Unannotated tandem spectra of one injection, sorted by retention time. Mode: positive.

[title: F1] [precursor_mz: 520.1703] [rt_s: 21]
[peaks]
(88.040,18)
(119.048,5)
(123.043,9)
(136.076,68)
(147.045,7)
(165.055,83)
(175.120,5)
(178.053,45)
(179.057,4)
(182.081,100)

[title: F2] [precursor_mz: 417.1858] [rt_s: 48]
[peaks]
(122.059,6)
(127.041,8)
(146.062,5)
(146.099,5)
(147.104,9)
(148.112,100)
(149.088,5)
(149.115,13)
(162.093,5)
(175.124,19)
(176.107,25)
(177.106,5)
(224.092,5)
(315.131,17)
(335.169,5)
(345.147,7)
(363.156,14)
(381.170,11)

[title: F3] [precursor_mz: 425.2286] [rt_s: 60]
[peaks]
(146.060,13)
(188.071,100)
(189.073,13)
(205.097,22)
(206.101,5)

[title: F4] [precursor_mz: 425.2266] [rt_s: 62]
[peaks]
(120.081,6)
(146.060,18)
(147.069,8)
(159.090,5)
(188.070,100)
(189.074,17)
(205.097,21)

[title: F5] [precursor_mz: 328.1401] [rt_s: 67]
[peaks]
(85.029,14)
(139.039,17)
(144.105,5)
(149.062,21)
(151.071,8)
(223.058,100)
(224.063,17)
(328.141,23)

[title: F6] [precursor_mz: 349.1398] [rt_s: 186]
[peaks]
(130.063,5)
(143.078,7)
(156.076,6)
(170.058,7)
(195.091,19)
(196.100,6)
(207.095,5)
(210.091,4)
(244.082,5)
(258.112,12)
(285.122,9)
(331.130,100)
(332.130,10)

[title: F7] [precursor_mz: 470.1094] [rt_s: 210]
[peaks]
(84.046,9)
(107.993,62)
(112.035,10)
(113.042,76)
(114.045,6)
(129.102,9)
(130.050,100)
(131.052,31)
(136.075,11)
(145.014,45)
(162.024,10)
(174.003,19)
(179.049,6)
(201.995,7)
(211.021,68)
(212.023,6)
(265.031,27)
(340.064,12)

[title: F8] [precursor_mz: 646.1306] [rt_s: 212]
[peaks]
(127.041,5)
(145.049,6)
(185.041,7)
(303.050,41)
(304.058,5)
(324.026,6)
(325.033,14)
(377.020,18)
(395.029,27)
(396.030,5)
(443.030,5)
(465.103,8)
(484.074,5)
(487.085,100)
(488.092,19)
(503.054,20)
(521.063,22)
(522.060,9)

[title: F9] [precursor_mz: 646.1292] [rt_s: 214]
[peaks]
(127.040,7)
(185.040,7)
(303.051,26)
(304.055,4)
(317.063,4)
(318.068,5)
(319.079,6)
(324.024,8)
(325.035,13)
(359.013,4)
(377.017,14)
(395.028,18)
(403.049,6)
(465.109,5)
(487.086,100)
(488.090,13)
(503.052,11)
(521.060,18)

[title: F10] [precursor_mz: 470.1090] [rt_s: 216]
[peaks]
(84.045,7)
(107.993,66)
(112.035,15)
(113.042,75)
(114.045,9)
(130.050,100)
(131.052,12)
(145.014,46)
(146.017,6)
(147.009,8)
(174.004,18)
(177.035,8)
(202.001,17)
(211.021,79)
(212.025,10)
(265.031,27)
(340.063,20)
(341.069,6)

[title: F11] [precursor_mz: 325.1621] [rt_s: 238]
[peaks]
(211.093,6)
(239.079,5)
(265.092,5)
(281.175,10)
(283.107,9)
(325.164,100)

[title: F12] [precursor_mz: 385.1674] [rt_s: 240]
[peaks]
(110.069,8)
(120.082,13)
(124.048,11)
(125.099,5)
(151.111,5)
(166.095,8)
(192.116,5)
(209.114,17)
(210.122,6)
(277.183,6)
(278.183,32)
(279.193,15)
(323.166,9)
(341.176,11)
(342.175,7)
(366.202,5)
(383.206,100)

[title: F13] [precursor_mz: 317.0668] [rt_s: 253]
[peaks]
(105.034,22)
(149.061,41)
(150.061,4)
(153.020,15)
(154.025,4)
(211.091,9)
(217.054,6)
(228.038,6)
(229.048,6)
(245.046,7)
(246.053,6)
(257.048,6)
(274.049,21)
(285.043,15)
(302.043,54)
(303.050,8)
(317.066,100)

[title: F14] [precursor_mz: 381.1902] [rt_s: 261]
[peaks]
(139.037,2)
(178.090,1)
(184.076,1)
(251.128,2)
(265.142,19)
(266.149,3)
(267.152,2)
(281.111,1)
(283.123,1)
(325.133,2)
(345.137,2)
(347.183,1)
(363.178,9)
(364.180,2)
(365.194,6)
(366.197,1)
(379.175,2)
(381.190,100)

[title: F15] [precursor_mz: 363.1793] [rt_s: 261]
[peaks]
(107.085,4)
(131.086,6)
(133.100,5)
(145.103,4)
(281.103,6)
(347.185,11)
(363.180,100)

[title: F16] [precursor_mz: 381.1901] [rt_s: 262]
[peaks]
(178.089,2)
(251.132,3)
(265.141,16)
(267.124,2)
(267.158,5)
(281.105,2)
(363.176,9)
(365.198,11)
(379.181,4)
(381.189,100)

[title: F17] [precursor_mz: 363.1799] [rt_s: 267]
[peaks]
(309.213,1)
(345.133,2)
(345.168,6)
(346.169,2)
(347.182,2)
(363.180,100)

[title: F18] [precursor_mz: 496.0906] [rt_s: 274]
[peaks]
(167.067,10)
(185.099,89)
(186.101,14)
(187.094,7)
(217.070,14)
(226.139,100)
(227.141,15)
(237.051,15)
(255.063,7)
(259.082,8)
(305.177,8)
(314.137,80)
(315.141,36)
(316.130,13)
(379.090,16)
(493.239,8)
(493.307,7)
(494.303,8)

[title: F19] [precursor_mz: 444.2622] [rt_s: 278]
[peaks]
(109.064,4)
(125.096,11)
(136.062,100)
(137.062,5)
(163.112,4)
(216.124,10)
(244.120,19)
(260.151,46)
(261.152,8)
(426.256,12)
(444.261,40)

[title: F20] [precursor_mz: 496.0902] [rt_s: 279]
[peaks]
(126.026,9)
(137.062,8)
(145.067,5)
(185.099,100)
(186.100,15)
(217.068,14)
(226.139,44)
(227.133,9)
(230.099,6)
(253.046,9)
(266.170,15)
(270.130,6)
(314.138,16)
(315.143,14)
(379.087,12)
(423.078,10)

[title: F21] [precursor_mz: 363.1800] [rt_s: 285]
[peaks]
(105.069,4)
(179.068,4)
(195.140,6)
(251.129,4)
(347.182,13)
(361.167,5)
(363.179,100)

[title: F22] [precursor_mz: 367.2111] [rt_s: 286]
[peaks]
(155.068,3)
(235.132,20)
(251.131,3)
(347.182,3)
(349.202,4)
(365.195,71)
(367.211,100)

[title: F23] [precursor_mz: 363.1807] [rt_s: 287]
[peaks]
(115.076,8)
(235.124,7)
(327.166,12)
(347.187,18)
(361.162,10)
(363.179,100)

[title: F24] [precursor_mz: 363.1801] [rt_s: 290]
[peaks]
(149.026,1)
(195.141,1)
(347.184,2)
(361.167,2)
(363.179,100)

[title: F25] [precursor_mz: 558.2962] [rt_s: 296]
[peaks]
(136.063,23)
(291.198,6)
(408.242,5)
(426.252,100)
(427.256,28)
(558.294,24)

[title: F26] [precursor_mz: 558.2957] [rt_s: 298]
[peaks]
(136.062,26)
(291.194,5)
(408.240,4)
(426.252,100)
(427.255,30)
(428.254,5)
(558.297,33)

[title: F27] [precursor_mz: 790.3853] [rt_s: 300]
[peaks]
(86.097,7)
(120.087,7)
(263.140,100)
(264.143,30)
(371.083,6)
(376.221,7)
(537.232,8)
(537.717,6)
(602.784,5)
(787.313,5)

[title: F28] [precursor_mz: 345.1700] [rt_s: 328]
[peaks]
(144.082,7)
(158.098,4)
(172.113,5)
(176.105,5)
(254.192,8)
(272.207,6)
(282.185,10)
(300.199,20)
(310.188,7)
(328.192,15)
(329.191,5)
(331.125,9)
(345.170,100)

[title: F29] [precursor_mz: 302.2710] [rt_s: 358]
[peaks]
(131.050,9)
(145.067,5)
(147.081,4)
(161.060,5)
(174.069,100)
(175.076,21)

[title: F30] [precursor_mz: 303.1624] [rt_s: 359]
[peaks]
(121.029,4)
(131.051,8)
(133.065,6)
(145.067,5)
(161.060,5)
(174.069,100)
(175.074,15)
(303.162,90)

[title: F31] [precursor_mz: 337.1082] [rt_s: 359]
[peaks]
(121.031,5)
(133.065,6)
(161.060,4)
(174.067,27)
(175.074,8)
(285.150,6)
(303.162,100)
(304.164,11)
(337.107,6)

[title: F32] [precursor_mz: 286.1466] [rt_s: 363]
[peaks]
(112.075,5)
(115.056,17)
(135.045,33)
(143.050,29)
(151.099,6)
(171.045,32)
(173.060,11)
(201.056,100)
(202.061,10)
(286.149,17)

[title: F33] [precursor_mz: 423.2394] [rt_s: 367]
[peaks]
(195.100,11)
(229.147,7)
(243.132,5)
(251.128,19)
(423.237,100)

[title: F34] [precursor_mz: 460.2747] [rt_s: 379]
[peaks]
(107.087,15)
(111.044,5)
(119.087,100)
(120.090,11)
(135.082,60)
(136.082,5)
(281.142,5)
(415.221,5)

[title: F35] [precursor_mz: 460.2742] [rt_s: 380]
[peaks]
(91.054,5)
(107.087,8)
(111.044,5)
(119.086,100)
(120.089,16)
(129.056,5)
(135.082,70)
(136.088,8)
(147.067,4)

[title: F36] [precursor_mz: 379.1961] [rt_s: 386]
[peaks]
(207.102,100)
(208.105,11)
(223.066,5)
(259.090,21)
(331.191,58)
(332.199,14)
(361.189,4)
(379.197,48)

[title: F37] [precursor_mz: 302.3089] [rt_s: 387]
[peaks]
(119.090,6)
(133.066,6)
(282.289,8)
(284.297,16)
(287.171,7)
(302.308,100)

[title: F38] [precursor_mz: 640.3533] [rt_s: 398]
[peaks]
(122.061,11)
(134.062,6)
(140.072,7)
(152.072,22)
(170.081,7)
(188.095,54)
(206.102,10)
(294.075,7)
(337.107,8)
(337.280,100)
(338.284,22)
(538.299,15)
(556.309,35)
(557.309,11)
(586.328,6)
(587.325,6)
(604.329,11)
(640.361,8)

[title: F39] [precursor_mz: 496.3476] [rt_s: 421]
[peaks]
(104.109,17)
(125.001,6)
(184.076,100)
(185.077,6)
(313.277,5)
(478.336,5)
(496.347,21)

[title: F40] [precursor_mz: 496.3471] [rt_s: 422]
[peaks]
(86.098,5)
(104.109,23)
(125.002,8)
(184.076,100)
(185.080,7)
(313.278,5)
(478.335,4)
(496.346,18)

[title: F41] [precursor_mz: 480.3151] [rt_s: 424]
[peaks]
(121.104,4)
(135.119,5)
(247.247,5)
(265.262,4)
(308.299,10)
(339.294,100)
(340.299,25)

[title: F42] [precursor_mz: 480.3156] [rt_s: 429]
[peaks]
(308.298,17)
(339.294,100)
(340.298,25)

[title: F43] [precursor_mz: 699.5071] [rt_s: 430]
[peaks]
(121.103,8)
(149.135,4)
(183.041,7)
(239.239,8)
(261.227,7)
(313.279,18)
(573.496,100)
(574.501,41)
(575.505,10)
(599.514,7)

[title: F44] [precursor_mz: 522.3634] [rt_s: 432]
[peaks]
(86.098,5)
(104.109,20)
(125.001,6)
(184.076,100)
(185.079,7)
(339.295,5)
(504.350,4)
(522.364,19)

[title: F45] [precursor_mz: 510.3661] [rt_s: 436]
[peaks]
(157.105,18)
(159.119,21)
(184.078,14)
(185.143,5)
(197.135,5)
(253.202,6)
(369.211,4)
(377.326,100)
(378.330,39)
(379.333,5)
(429.321,15)
(510.367,8)

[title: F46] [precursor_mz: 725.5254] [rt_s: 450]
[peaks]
(121.104,7)
(135.118,7)
(149.001,7)
(183.045,10)
(261.226,12)
(265.256,4)
(317.256,4)
(335.264,4)
(339.293,7)
(596.486,13)
(597.494,6)
(599.513,100)
(600.516,46)
(601.524,9)
(722.476,5)

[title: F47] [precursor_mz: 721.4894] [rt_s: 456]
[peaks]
(121.102,7)
(135.118,9)
(149.000,27)
(183.045,13)
(184.074,10)
(261.223,11)
(335.262,7)
(339.297,8)
(573.496,11)
(574.496,5)
(595.479,36)
(596.484,19)
(597.490,8)
(598.496,6)
(599.512,100)
(600.520,26)
(719.485,5)
(721.488,35)

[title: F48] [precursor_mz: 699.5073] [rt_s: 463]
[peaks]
(183.045,11)
(239.241,7)
(261.226,7)
(313.279,10)
(327.200,10)
(335.264,5)
(573.497,100)
(574.501,42)
(575.506,7)
(599.517,5)

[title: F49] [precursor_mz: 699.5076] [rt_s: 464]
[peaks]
(95.085,4)
(121.102,5)
(135.119,4)
(183.045,7)
(239.240,7)
(261.225,7)
(262.232,5)
(313.279,13)
(335.264,6)
(573.497,100)
(574.500,40)
(575.505,7)

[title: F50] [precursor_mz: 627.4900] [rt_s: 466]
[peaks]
(323.261,10)
(325.241,100)
(326.243,17)
(327.247,4)
(624.041,25)
(625.053,4)

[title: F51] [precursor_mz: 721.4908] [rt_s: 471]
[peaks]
(135.118,8)
(149.000,36)
(183.044,9)
(184.076,5)
(261.224,10)
(265.255,7)
(335.264,12)
(339.294,9)
(465.247,6)
(573.503,9)
(574.504,7)
(595.484,42)
(596.487,14)
(597.499,11)
(599.515,100)
(600.521,23)
(719.490,9)
(721.490,33)

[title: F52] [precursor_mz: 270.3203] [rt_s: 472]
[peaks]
(71.087,8)
(85.103,12)
(135.113,5)
(182.094,4)
(270.320,100)

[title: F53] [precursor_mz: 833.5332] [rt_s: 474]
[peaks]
(239.242,6)
(261.225,4)
(313.277,5)
(573.498,100)
(574.501,45)
(575.511,33)
(576.517,10)

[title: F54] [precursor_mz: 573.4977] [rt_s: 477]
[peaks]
(83.088,6)
(85.101,8)
(93.070,5)
(95.087,13)
(105.074,5)
(107.087,6)
(109.103,10)
(121.099,6)
(135.118,8)
(149.129,6)
(159.123,7)
(173.137,5)
(239.239,10)
(261.229,12)
(573.497,100)

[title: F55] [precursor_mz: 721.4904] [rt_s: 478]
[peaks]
(95.086,4)
(121.103,6)
(135.119,6)
(149.000,33)
(183.043,8)
(261.226,11)
(335.263,7)
(339.295,9)
(573.503,11)
(574.504,7)
(595.480,31)
(596.487,14)
(597.499,7)
(599.515,100)
(600.517,17)
(721.491,28)

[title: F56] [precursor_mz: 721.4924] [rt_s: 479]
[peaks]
(121.102,6)
(135.119,7)
(149.001,33)
(183.046,8)
(261.226,12)
(265.259,7)
(335.264,7)
(339.295,7)
(465.249,6)
(573.493,14)
(574.495,6)
(575.501,6)
(595.484,35)
(596.486,21)
(597.494,8)
(599.514,100)
(600.518,27)
(721.491,38)

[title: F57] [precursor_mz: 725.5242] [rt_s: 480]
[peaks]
(121.104,7)
(135.117,8)
(148.999,10)
(183.044,9)
(261.227,6)
(265.258,7)
(317.253,4)
(335.266,5)
(339.295,12)
(411.278,6)
(596.480,8)
(597.496,7)
(599.515,100)
(600.517,40)
(601.523,10)
(722.493,7)

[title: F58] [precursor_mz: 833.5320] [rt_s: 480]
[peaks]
(239.240,6)
(313.280,5)
(573.498,100)
(574.502,46)
(575.512,40)
(576.515,14)

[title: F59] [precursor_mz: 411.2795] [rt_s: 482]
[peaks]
(311.178,100)

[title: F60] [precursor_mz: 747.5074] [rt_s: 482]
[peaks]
(133.087,9)
(149.001,54)
(177.116,10)
(184.078,14)
(239.243,7)
(261.227,5)
(313.278,7)
(335.269,8)
(465.252,6)
(573.499,100)
(574.504,49)
(575.510,8)
(599.516,15)
(600.515,10)
(601.525,9)
(621.497,41)
(622.504,12)
(747.508,47)

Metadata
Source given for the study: food metagenome
Instrument: maXis
Study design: Global FoodOmics survey of metabolites in many fruits and vegetables, extracted with ethanol. Each run is a different food item, with no experimental treatment groups, plus blanks and a standard mix.
Preparation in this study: Standard ethanol extraction; C18 reversed-phase UHPLC; Bruker maXis Impact Q-TOF, positive polarity LC-MS/MS.
Method: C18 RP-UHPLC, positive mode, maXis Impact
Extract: ethanol
Treatment: cooked
Title: GFOP - Food - Plate12 fruit vegetable
